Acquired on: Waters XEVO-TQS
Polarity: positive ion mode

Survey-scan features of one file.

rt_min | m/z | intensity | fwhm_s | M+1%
6.94 | 264.426 | 1.3e8 | 26 | -
6.94 | 264.363 | 1.3e8 | 28 | -
6.94 | 246.400 | 1.3e8 | 18 | 44
6.94 | 246.337 | 1.3e8 | 20 | 44
6.94 | 246.274 | 1.3e8 | 20 | 43
6.94 | 246.211 | 1.3e8 | 20 | 46
6.94 | 246.148 | 1.3e8 | 20 | -
6.94 | 246.085 | 1.3e8 | 20 | -
6.94 | 281.570 | 1.3e8 | 24 | -
6.97 | 245.580 | 1.3e8 | 16 | -
6.97 | 264.553 | 1.3e8 | 14 | -
6.97 | 264.490 | 1.3e8 | 20 | -
6.97 | 246.463 | 1.3e8 | 16 | 46
6.97 | 281.633 | 1.3e8 | 22 | -
6.97 | 246.526 | 1.3e8 | 12 | 45
6.97 | 263.544 | 1.3e8 | 20 | -
6.97 | 319.135 | 1.3e8 | 18 | -
6.97 | 319.198 | 1.3e8 | 16 | -
6.97 | 319.072 | 1.3e8 | 18 | -
6.97 | 319.009 | 1.3e8 | 18 | 37
6.97 | 318.946 | 1.2e8 | 18 | 58
6.97 | 319.261 | 1.2e8 | 16 | -
6.97 | 318.883 | 1.2e8 | 16 | -
6.97 | 318.820 | 1.2e8 | 16 | -
6.97 | 319.324 | 1.1e8 | 18 | -
6.97 | 318.757 | 1.1e8 | 16 | -
6.97 | 318.694 | 1.1e8 | 16 | -
6.97 | 319.387 | 1.0e8 | 16 | -
6.97 | 318.631 | 8.9e7 | 20 | -
6.97 | 318.568 | 7.7e7 | 16 | -
6.97 | 173.913 | 7.7e7 | 12 | -
7.00 | 132.373 | 1.3e8 | 94 | -
7.00 | 264.616 | 1.3e8 | 12 | -
7.00 | 282.075 | 1.3e8 | 20 | 46
7.00 | 282.012 | 1.3e8 | 18 | -
7.00 | 281.949 | 1.3e8 | 18 | -
7.00 | 282.138 | 1.3e8 | 20 | 36
7.00 | 281.886 | 1.3e8 | 18 | -
7.00 | 281.822 | 1.3e8 | 18 | -
7.00 | 281.759 | 1.3e8 | 18 | -
7.00 | 281.696 | 1.3e8 | 20 | -
7.00 | 282.390 | 1.3e8 | 16 | 26
7.00 | 282.264 | 1.3e8 | 20 | 24
7.00 | 282.327 | 1.3e8 | 18 | 24
7.00 | 282.201 | 1.3e8 | 20 | 30
7.00 | 280.562 | 1.3e8 | 24 | -
7.00 | 282.453 | 1.3e8 | 12 | 25
7.00 | 264.679 | 1.2e8 | 10 | -
7.00 | 246.589 | 1.1e8 | 12 | -
7.00 | 265.120 | 1.0e8 | 10 | 27
7.00 | 265.057 | 1.0e8 | 10 | 30
7.00 | 245.517 | 1.0e8 | 10 | -
7.00 | 265.183 | 1.0e8 | 10 | 21
7.00 | 264.742 | 1.0e8 | 10 | -
7.00 | 265.246 | 9.9e7 | 10 | -
7.00 | 265.309 | 9.7e7 | 10 | 18
7.00 | 264.994 | 9.7e7 | 10 | 44
7.00 | 264.931 | 9.6e7 | 10 | -
7.00 | 264.868 | 9.5e7 | 10 | -
7.00 | 265.372 | 9.3e7 | 10 | -
7.00 | 264.805 | 9.2e7 | 10 | -
7.00 | 282.516 | 8.8e7 | 12 | 38
7.00 | 246.652 | 8.1e7 | 10 | -
7.00 | 174.165 | 7.6e7 | 10 | -
7.00 | 174.102 | 7.6e7 | 10 | -
7.00 | 174.228 | 7.6e7 | 12 | -
7.00 | 265.435 | 7.4e7 | 10 | -
7.00 | 173.976 | 7.4e7 | 12 | 36
7.00 | 174.039 | 7.3e7 | 10 | -
7.00 | 174.291 | 7.0e7 | 10 | -
7.00 | 173.850 | 6.9e7 | 12 | -
7.00 | 247.156 | 6.6e7 | 10 | -
7.00 | 247.282 | 6.6e7 | 10 | -
7.00 | 173.787 | 6.4e7 | 12 | -
7.00 | 173.724 | 6.3e7 | 10 | -
7.04 | 131.553 | 1.3e8 | 92 | -
7.07 | 132.436 | 1.3e8 | 90 | -
7.10 | 132.499 | 1.3e8 | 52 | -
7.14 | 133.255 | 1.3e8 | 14 | -
7.14 | 133.192 | 1.3e8 | 14 | -
7.14 | 133.003 | 1.3e8 | 14 | -
7.14 | 133.066 | 1.3e8 | 14 | -
7.14 | 133.129 | 1.3e8 | 14 | -
7.14 | 132.940 | 1.3e8 | 14 | -
7.14 | 132.814 | 1.3e8 | 14 | -
7.14 | 132.877 | 1.3e8 | 14 | -
7.14 | 133.318 | 1.3e8 | 14 | -
7.14 | 132.751 | 1.3e8 | 14 | -
7.14 | 132.562 | 1.3e8 | 20 | -
7.14 | 132.688 | 1.3e8 | 14 | -
7.14 | 133.381 | 1.2e8 | 14 | -
7.14 | 132.625 | 1.2e8 | 14 | -
7.14 | 133.444 | 7.3e7 | 14 | -
7.17 | 131.490 | 1.2e8 | 52 | -
7.20 | 280.625 | 1.3e8 | 82 | -
7.20 | 280.688 | 1.3e8 | 82 | -
7.20 | 280.751 | 1.3e8 | 82 | -
7.20 | 281.129 | 1.3e8 | 84 | -
7.20 | 281.192 | 1.3e8 | 84 | -
7.20 | 281.255 | 1.3e8 | 84 | -
7.20 | 281.318 | 1.3e8 | 82 | -
7.20 | 281.381 | 1.3e8 | 82 | -
7.20 | 281.444 | 1.3e8 | 82 | -
7.20 | 281.066 | 1.3e8 | 84 | -
7.20 | 280.814 | 1.3e8 | 82 | -
7.20 | 280.940 | 1.3e8 | 84 | -
7.20 | 281.003 | 1.3e8 | 84 | -
7.20 | 280.877 | 1.3e8 | 84 | -
7.24 | 281.507 | 1.3e8 | 80 | -
7.34 | 332.434 | 1.3e8 | 315 | -
7.34 | 332.497 | 1.3e8 | 315 | -
7.34 | 332.560 | 1.3e8 | 313 | -
7.34 | 332.371 | 1.3e8 | 315 | -
7.34 | 332.308 | 1.3e8 | 315 | -
7.34 | 332.245 | 1.3e8 | 315 | -
7.34 | 332.182 | 1.3e8 | 315 | -
7.34 | 332.119 | 1.3e8 | 315 | -
7.34 | 332.056 | 1.3e8 | 313 | -
7.34 | 331.993 | 1.3e8 | 311 | -
7.34 | 331.930 | 1.3e8 | 309 | -
7.44 | 280.688 | 1.3e8 | 82 | -
7.44 | 281.381 | 1.3e8 | 82 | -
7.44 | 281.444 | 1.3e8 | 82 | -
7.47 | 332.623 | 1.3e8 | 307 | -
7.47 | 280.625 | 1.3e8 | 82 | -
7.47 | 247.156 | 1.3e8 | 28 | 21
7.47 | 247.093 | 1.3e8 | 28 | 23
7.47 | 246.967 | 1.3e8 | 28 | -
7.47 | 246.904 | 1.3e8 | 28 | -
7.47 | 247.219 | 1.3e8 | 28 | -
7.47 | 247.282 | 1.3e8 | 28 | -
7.47 | 247.030 | 1.3e8 | 28 | 34
7.47 | 246.841 | 1.3e8 | 28 | -
7.47 | 246.778 | 1.3e8 | 28 | -
7.47 | 247.345 | 1.3e8 | 28 | -
7.47 | 246.715 | 1.3e8 | 28 | -
7.47 | 246.652 | 1.3e8 | 28 | -
7.47 | 247.408 | 1.2e8 | 28 | -
7.47 | 246.589 | 1.1e8 | 26 | -
7.47 | 319.135 | 1.1e8 | 30 | -
7.47 | 319.198 | 1.1e8 | 28 | 23
7.47 | 319.261 | 1.0e8 | 30 | 21
7.47 | 319.324 | 9.4e7 | 30 | 25
7.47 | 318.757 | 9.0e7 | 30 | -
7.47 | 319.387 | 8.1e7 | 28 | 30
7.47 | 247.471 | 8.0e7 | 26 | -
7.47 | 246.526 | 6.6e7 | 26 | -
7.50 | 332.560 | 1.3e8 | 313 | -
7.50 | 331.930 | 1.3e8 | 309 | -
7.50 | 319.072 | 1.0e8 | 30 | 31
7.50 | 319.009 | 1.0e8 | 28 | 35
7.50 | 318.946 | 9.7e7 | 30 | 61
7.50 | 318.883 | 9.5e7 | 30 | -
7.50 | 318.820 | 9.2e7 | 28 | -
7.50 | 318.694 | 8.0e7 | 28 | -
7.50 | 394.199 | 7.9e7 | 28 | -
7.50 | 394.262 | 7.7e7 | 28 | 43
7.50 | 318.631 | 7.3e7 | 28 | -
7.50 | 95.117 | 6.8e7 | 32 | -
7.50 | 95.054 | 6.7e7 | 32 | -
7.50 | 94.991 | 6.4e7 | 32 | -
7.50 | 318.568 | 6.3e7 | 30 | -
7.54 | 394.136 | 8.1e7 | 28 | 46
7.54 | 394.010 | 8.0e7 | 28 | 64
7.54 | 393.947 | 7.9e7 | 28 | 80
7.54 | 394.325 | 7.8e7 | 28 | 43
7.54 | 394.388 | 7.4e7 | 28 | 44
7.54 | 393.884 | 7.3e7 | 28 | -
7.54 | 393.821 | 7.2e7 | 28 | -
7.54 | 393.757 | 6.5e7 | 28 | -
7.57 | 412.287 | 1.3e8 | 22 | -
7.57 | 412.224 | 1.3e8 | 24 | -
7.57 | 412.161 | 1.3e8 | 24 | -
7.57 | 412.097 | 1.3e8 | 22 | -
7.57 | 412.034 | 1.3e8 | 22 | -
7.57 | 411.971 | 1.3e8 | 22 | -
7.57 | 413.106 | 1.3e8 | 34 | 54
7.57 | 413.043 | 1.3e8 | 34 | 70
7.57 | 412.980 | 1.3e8 | 32 | -
7.57 | 412.854 | 1.3e8 | 30 | -
7.57 | 412.791 | 1.3e8 | 30 | -
7.57 | 412.728 | 1.3e8 | 28 | -
7.57 | 412.665 | 1.3e8 | 28 | -
7.57 | 412.602 | 1.3e8 | 26 | -
7.57 | 413.169 | 1.3e8 | 34 | 39
7.57 | 413.232 | 1.3e8 | 34 | 35
7.57 | 413.358 | 1.3e8 | 30 | 28
7.57 | 413.295 | 1.3e8 | 34 | 30
7.57 | 412.917 | 1.3e8 | 32 | -
7.57 | 413.421 | 1.3e8 | 30 | 30
7.57 | 413.484 | 1.1e8 | 28 | 34
7.57 | 394.073 | 7.7e7 | 28 | 56
7.60 | 412.350 | 1.3e8 | 22 | -
7.60 | 412.413 | 1.3e8 | 22 | -
7.60 | 411.908 | 1.3e8 | 22 | -
7.60 | 411.845 | 1.3e8 | 22 | -
7.60 | 411.782 | 1.3e8 | 22 | -
7.60 | 411.719 | 1.3e8 | 22 | -
7.60 | 412.539 | 1.3e8 | 22 | -
7.60 | 412.476 | 1.3e8 | 20 | -
